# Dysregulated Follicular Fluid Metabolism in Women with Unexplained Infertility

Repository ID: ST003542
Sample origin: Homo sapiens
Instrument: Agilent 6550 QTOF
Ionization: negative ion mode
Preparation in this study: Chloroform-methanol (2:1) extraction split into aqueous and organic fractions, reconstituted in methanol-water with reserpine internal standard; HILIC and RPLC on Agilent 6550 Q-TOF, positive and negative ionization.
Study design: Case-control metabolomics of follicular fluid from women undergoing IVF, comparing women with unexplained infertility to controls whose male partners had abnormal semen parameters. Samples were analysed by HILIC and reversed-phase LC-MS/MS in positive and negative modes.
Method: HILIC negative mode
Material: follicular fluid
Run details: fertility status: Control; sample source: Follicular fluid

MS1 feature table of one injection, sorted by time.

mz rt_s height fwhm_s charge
261.8060 510 1.6e3 120 -
333.0997 510 6.6e2 35 -
450.0587 510 6.2e2 16 -
249.9687 512 1.0e3 163 -
636.0490 512 5.4e2 46 -
516.0483 512 5.3e2 22 -
193.0440 516 8.4e2 12 -
473.1719 516 5.2e2 36 -
391.0919 517 6.8e2 6 -
634.0598 517 6.2e2 94 -
321.0694 517 5.8e2 24 -
114.9991 517 5.5e2 46 -
149.9880 517 5.3e2 37 -
419.1141 517 4.9e2 52 -
212.9638 518 5.3e2 73 -
397.2179 518 4.6e2 18 -
400.1157 519 6.7e2 9 -
138.8558 519 5.6e2 23 -
304.9393 521 1.2e3 9 -
361.0870 521 6.5e2 12 -
275.0466 524 9.6e2 28 -
329.0840 524 8.4e2 165 -
374.0792 524 8.2e2 12 -
365.2382 524 6.7e2 12 -
165.0147 524 6.4e2 40 -
159.8503 527 1.3e3 15 -
309.0726 527 1.3e3 49 -
405.0612 527 1.1e3 32 -
427.2772 527 7.2e2 41 -
516.0392 527 6.2e2 44 -
192.9922 527 5.3e2 28 -
220.0562 528 6.4e2 24 -
177.8413 528 5.8e2 46 -
307.0266 528 5.1e2 20 -
511.2791 529 1.4e3 17 -
250.9981 529 9.5e2 24 -
130.9759 529 8.6e2 28 -
212.9977 529 6.3e2 24 -
155.9459 529 5.9e2 22 -
473.5645 529 5.1e2 21 -
615.0674 529 5.1e2 16 -
573.2531 529 5.1e2 14 -
455.3072 530 7.4e2 34 -
193.9925 530 6.2e2 31 -
243.9611 530 6.2e2 18 -
221.8967 530 5.0e2 41 -
451.5647 530 4.9e2 19 -
228.9592 531 1.5e3 41 -
298.9821 531 1.3e3 30 -
635.0400 531 1.1e3 52 -
293.0257 531 8.9e2 17 -
124.8866 531 7.4e2 33 -
521.1418 533 1.1e3 30 -
270.9695 533 9.8e2 34 -
177.0298 533 9.0e2 14 -
251.0283 533 8.1e2 21 -
245.0921 533 5.8e2 36 -
273.0269 533 5.5e2 12 -
158.9736 533 5.4e2 60 -
530.1947 533 5.2e2 46 -
227.9642 536 8.5e2 30 -
306.9343 536 6.7e2 41 -
328.9758 536 6.2e2 40 -
215.8801 536 5.2e2 35 -
103.9163 536 4.9e2 30 -
372.8999 536 4.6e2 26 -
205.0113 539 8.4e2 37 -
415.0649 539 6.8e2 26 -
150.9831 539 6.3e2 33 -
421.0193 539 6.0e2 45 -
342.0138 539 5.2e2 11 -
159.8550 540 1.3e3 20 -
502.2002 540 5.0e2 28 -
457.1781 540 4.6e2 13 -
395.0915 541 7.4e2 104 -
127.8661 541 5.6e2 28 -
391.0956 541 5.4e2 18 -
213.0006 541 5.0e2 18 -
328.1411 541 4.6e2 10 -
193.0466 542 9.7e2 9 -
374.0749 542 7.7e2 42 -
288.9248 542 6.9e2 32 -
403.0043 542 6.0e2 36 -
115.0151 543 9.8e2 29 -
213.8829 543 9.4e2 36 -
827.1088 543 7.8e2 94 -
375.8899 543 6.0e2 46 -
125.8691 545 8.0e2 35 -
317.0202 549 7.7e2 72 -
450.0623 549 7.6e2 39 -
233.9984 549 5.7e2 69 -
100.9231 549 5.4e2 44 -
141.8630 549 4.7e2 38 -
165.0156 550 6.1e2 15 -
351.0857 550 5.5e2 26 -
360.0935 550 4.6e2 25 -
125.0201 551 1.1e3 180 -
635.0447 551 1.1e3 135 -
111.0060 551 6.0e2 24 -
449.0738 551 4.7e2 18 -
526.0539 553 4.9e2 21 -
451.0658 554 1.6e3 116 -
515.0466 554 9.7e2 11 -
507.5537 554 8.1e2 45 -
345.1482 554 5.0e2 19 -
724.0701 554 4.7e2 28 -
361.0913 557 8.2e2 31 -
726.0823 557 6.8e2 203 -
558.1905 557 6.6e2 33 -
502.0549 557 5.5e2 12 -
473.5625 557 5.1e2 32 -
450.5645 557 5.0e2 32 -
636.0452 557 4.9e2 43 -
710.0862 560 9.5e2 234 -
489.1497 560 9.4e2 103 -
150.8836 560 7.9e2 19 -
472.0545 560 6.6e2 16 -
180.8529 560 6.6e2 25 -
572.4862 560 5.2e2 27 -
404.1359 560 4.8e2 23 -
162.0148 562 1.6e3 349 -
391.0871 562 1.3e3 24 -
371.0903 562 1.0e3 11 -
137.0294 562 9.8e2 24 -
342.0177 562 9.6e2 60 -
436.0623 562 9.5e2 39 -
297.1444 562 8.6e2 37 -
481.0548 562 7.9e2 23 -
617.2878 562 7.4e2 74 -
276.9246 562 7.2e2 83 -
494.5588 562 6.6e2 25 -
425.0798 562 6.1e2 9 -
843.1276 562 6.0e2 59 -
525.5560 562 5.7e2 42 -
442.0932 562 5.7e2 9 -
503.0588 562 5.1e2 39 -
755.1245 562 5.1e2 29 -
337.1963 562 4.7e2 23 -
474.1602 562 4.6e2 34 -
487.0549 563 1.6e3 63 2
174.0359 563 1.3e3 95 -
330.9107 563 1.1e3 21 -
420.0877 563 1.1e3 11 -
709.0772 563 1.1e3 217 -
146.0207 563 1.1e3 117 -
400.9932 563 1.1e3 29 -
618.0650 563 1.0e3 114 -
617.0522 563 9.9e2 50 -
430.1243 563 9.5e2 68 -
273.0307 563 8.5e2 59 -
298.0255 563 8.0e2 139 -
353.1918 563 7.7e2 67 -
499.2312 563 7.3e2 35 -
841.1276 563 7.2e2 112 -
445.0595 563 7.0e2 182 -
234.7950 563 7.0e2 20 -
114.9992 563 6.5e2 95 -
218.0578 563 6.1e2 17 -
397.2190 563 6.0e2 67 -
354.1327 563 6.0e2 18 -
407.0747 563 5.4e2 31 -
154.8643 563 5.3e2 63 -
399.9999 563 4.8e2 9 -
429.0725 563 4.7e2 20 -
232.7944 563 4.7e2 11 -
339.1907 564 1.5e3 83 -
382.0908 564 1.5e3 67 -
119.0129 564 1.4e3 82 -
524.0567 564 1.2e3 46 -
254.0378 564 1.1e3 61 -
109.0260 564 9.8e2 64 -
577.3458 564 9.7e2 18 -
443.0795 564 9.1e2 29 -
451.5684 564 8.3e2 82 -
174.0526 564 8.3e2 47 -
480.0622 564 7.5e2 20 -
650.0629 564 6.3e2 80 -
335.1166 564 5.9e2 36 -
530.1908 564 5.6e2 12 -
497.2428 564 4.9e2 34 -
367.1081 564 4.7e2 14 -
193.0299 565 1.3e3 26 -
189.0334 565 1.2e3 23 -
177.0349 565 1.2e3 38 -
827.1086 565 1.1e3 107 1
362.1243 565 1.0e3 27 -
357.0802 565 1.0e3 120 -
471.1584 565 8.0e2 77 -
431.1637 565 8.0e2 29 -
187.0651 565 7.1e2 34 -
530.1967 565 6.9e2 104 -
549.3159 565 6.8e2 23 -
573.2539 565 6.7e2 53 -
461.1555 565 6.4e2 128 -
502.0644 565 6.3e2 14 -
433.0597 565 6.2e2 37 -
350.1137 565 5.8e2 61 -
249.9649 565 5.7e2 14 -
544.2108 565 5.0e2 12 -
436.5644 565 4.9e2 12 -
566.1005 565 4.8e2 4 -
423.0800 566 1.2e3 83 -
390.1163 566 1.1e3 66 -
375.0911 566 9.5e2 27 -
152.0301 566 9.1e2 77 -
442.0617 566 8.9e2 29 2
237.0549 566 8.4e2 24 -
473.1601 566 8.3e2 36 -
321.0648 566 8.1e2 28 -
361.0884 566 7.9e2 18 -
394.0963 566 7.5e2 9 -
339.0266 566 6.9e2 46 -
432.1144 566 6.7e2 10 -
164.0302 566 4.7e2 18 -
389.1061 569 1.3e3 153 -
275.0445 569 1.3e3 37 -
261.0501 569 1.2e3 43 -
141.0621 569 1.1e3 89 -
414.1366 569 1.0e3 80 -
399.1030 569 9.9e2 56 -
333.0981 569 9.2e2 38 -
401.1212 569 7.7e2 57 -
309.0399 569 7.5e2 57 -
387.0888 569 6.8e2 21 -
488.1564 569 6.6e2 30 -
396.2699 569 6.5e2 38 -
501.1681 569 5.9e2 23 -
376.0884 569 5.6e2 47 -
299.0140 569 5.1e2 18 -
263.0978 569 4.8e2 24 -
129.0161 569 4.8e2 17 -
136.8868 573 1.7e3 69 -
319.0810 573 1.3e3 64 -
309.1656 573 1.3e3 72 -
367.2350 573 1.1e3 41 -
201.8283 573 1.0e3 42 -
516.0404 573 6.6e2 18 -
186.0711 573 6.0e2 28 -
243.8750 573 5.8e2 30 -
367.0428 573 5.4e2 18 -
511.2102 577 1.4e3 34 1
296.8777 577 8.6e2 27 -
306.0621 577 8.2e2 21 -
333.7918 577 7.6e2 30 -
335.7890 577 7.2e2 27 -
178.9797 577 7.2e2 36 -
159.8885 577 6.2e2 94 -
162.0376 577 5.2e2 43 -
134.9709 578 1.6e3 55 -
539.2394 578 1.4e3 34 -
232.0578 578 1.1e3 56 -
374.9966 578 9.2e2 27 -
186.9676 578 9.1e2 23 -
435.9650 578 7.8e2 28 -
289.0608 578 7.6e2 42 -
510.0541 578 6.9e2 50 -
237.9097 578 6.4e2 23 -
196.9881 578 6.2e2 36 -
269.8945 578 6.0e2 19 -
256.0528 578 5.8e2 38 -
177.8395 578 4.8e2 24 -
198.9485 580 1.6e3 51 -
246.9341 580 1.4e3 27 -
311.8951 580 1.3e3 23 -
217.0237 580 1.0e3 85 -
436.9591 580 9.9e2 30 -
375.8901 580 9.6e2 35 -
365.8794 580 8.6e2 23 -
450.0584 580 8.3e2 33 -
494.9277 580 7.7e2 28 -
330.0738 580 6.6e2 43 -
310.0872 580 6.4e2 32 -
432.1218 580 6.2e2 59 -
272.9273 580 6.1e2 33 -
404.9881 580 5.8e2 27 -
238.9088 580 5.8e2 27 -
519.0683 580 5.0e2 37 -
176.9442 584 1.7e3 34 -
346.8682 584 1.6e3 22 -
194.8996 584 1.4e3 47 -
304.0540 584 1.4e3 83 -
368.8733 584 1.3e3 27 -
443.0868 584 1.1e3 46 -
225.0378 584 1.1e3 56 -
270.9317 584 1.0e3 22 -
267.0647 584 9.5e2 27 -
165.0339 584 9.0e2 34 -
317.0188 584 8.7e2 56 -
157.9375 584 7.6e2 15 -
252.9184 584 6.7e2 22 -
291.8968 584 6.6e2 18 -
329.0075 584 6.2e2 40 -
442.8572 584 5.9e2 23 -
433.9673 584 5.8e2 23 -
372.9003 584 5.0e2 30 -
215.9067 587 1.7e3 27 -
251.0324 587 1.6e3 45 -
275.0468 587 1.5e3 78 -
348.8664 587 1.4e3 30 -
355.9895 587 1.3e3 35 -
295.8788 587 9.1e2 23 -
412.8153 587 9.1e2 23 -
313.8910 587 8.4e2 26 -
312.9795 587 8.0e2 46 -
301.8088 587 7.5e2 27 -
237.0565 587 7.4e2 15 -
268.0772 587 6.8e2 74 -
430.8257 587 6.1e2 19 -
374.8547 587 5.6e2 14 -
190.8866 587 5.2e2 21 -
189.0177 588 1.4e3 57 -
136.9320 588 1.3e3 23 -
175.9467 588 1.3e3 31 -
396.8560 588 1.0e3 23 -
314.8902 588 1.0e3 28 -
358.9839 588 1.0e3 12 -
198.8690 588 9.1e2 32 -
330.9906 588 9.1e2 37 -
126.9004 588 8.5e2 77 -
272.8862 588 8.5e2 17 -
177.8990 588 8.4e2 26 -
338.8881 588 7.8e2 27 -
209.0248 588 7.4e2 49 -
246.0490 588 7.3e2 42 -
250.9764 588 7.2e2 35 -
168.9584 588 7.0e2 23 -
444.8524 588 6.1e2 19 -
501.0586 588 5.4e2 81 -
265.8430 588 5.4e2 19 -
354.8480 588 5.1e2 11 -
329.0841 589 1.7e3 63 -
291.0240 589 1.6e3 48 -
202.0480 589 1.5e3 72 -
257.9177 589 1.1e3 61 -
168.8273 589 1.0e3 51 -
260.9114 589 8.9e2 42 -
276.8712 589 8.8e2 23 -
402.9860 589 8.8e2 34 -
220.0583 589 8.6e2 80 -
367.8753 589 8.4e2 26 -
415.0939 589 6.4e2 32 -
350.8605 589 6.3e2 26 -
260.0231 589 4.9e2 31 -
350.0991 589 4.6e2 13 -
316.0539 592 1.2e3 94 -
190.0099 592 1.2e3 130 -
165.0292 592 8.1e2 23 -
118.9770 592 6.2e2 27 -
405.1008 592 6.1e2 28 -
340.1961 592 5.6e2 46 -
169.8285 592 5.2e2 21 -
182.8742 592 5.1e2 31 -
300.0384 592 5.0e2 32 -
540.2428 592 4.9e2 30 -
270.0343 592 4.9e2 24 -
111.0046 592 4.7e2 18 -
279.0330 592 4.6e2 15 -
299.9459 595 1.5e3 38 -
254.0167 595 1.0e3 14 -
842.1235 595 9.4e2 185 -
260.8096 595 9.0e2 29 -
321.0687 595 8.9e2 27 -
203.8261 595 8.5e2 28 -
263.8820 595 8.4e2 38 -
351.0845 595 7.0e2 62 -
425.0750 595 6.8e2 31 -
167.8307 595 6.2e2 31 -
256.0489 595 5.5e2 16 -
283.0742 599 8.8e2 20 -
255.0069 599 6.5e2 18 -
343.1028 599 6.2e2 20 -
218.0598 599 6.0e2 77 -
301.9432 599 6.0e2 29 -
126.9990 599 5.5e2 16 -
113.0202 599 5.1e2 34 -
417.1181 600 1.1e3 94 -
146.0407 600 9.7e2 63 -
362.1304 600 8.1e2 15 -
333.1000 600 7.6e2 24 -
297.1459 600 7.0e2 18 -
455.0576 600 6.1e2 23 -
650.0632 600 6.0e2 112 -
309.0358 600 5.9e2 23 -
433.1633 600 5.8e2 41 -
335.1194 600 5.6e2 42 -
187.0615 600 5.4e2 22 -
499.2307 600 4.6e2 52 -
431.1117 601 1.7e3 32 1
412.1046 601 1.6e3 20 -
420.0910 601 1.4e3 16 -
191.0500 601 1.3e3 84 -
402.1242 601 1.1e3 79 -
148.8587 601 1.1e3 43 -
371.0959 601 1.1e3 81 -
265.0884 601 9.0e2 49 -
306.0572 601 9.0e2 26 -
558.1897 601 7.7e2 36 -
433.0614 601 6.2e2 34 -
367.0488 601 5.5e2 30 -
168.0247 604 1.6e3 137 -
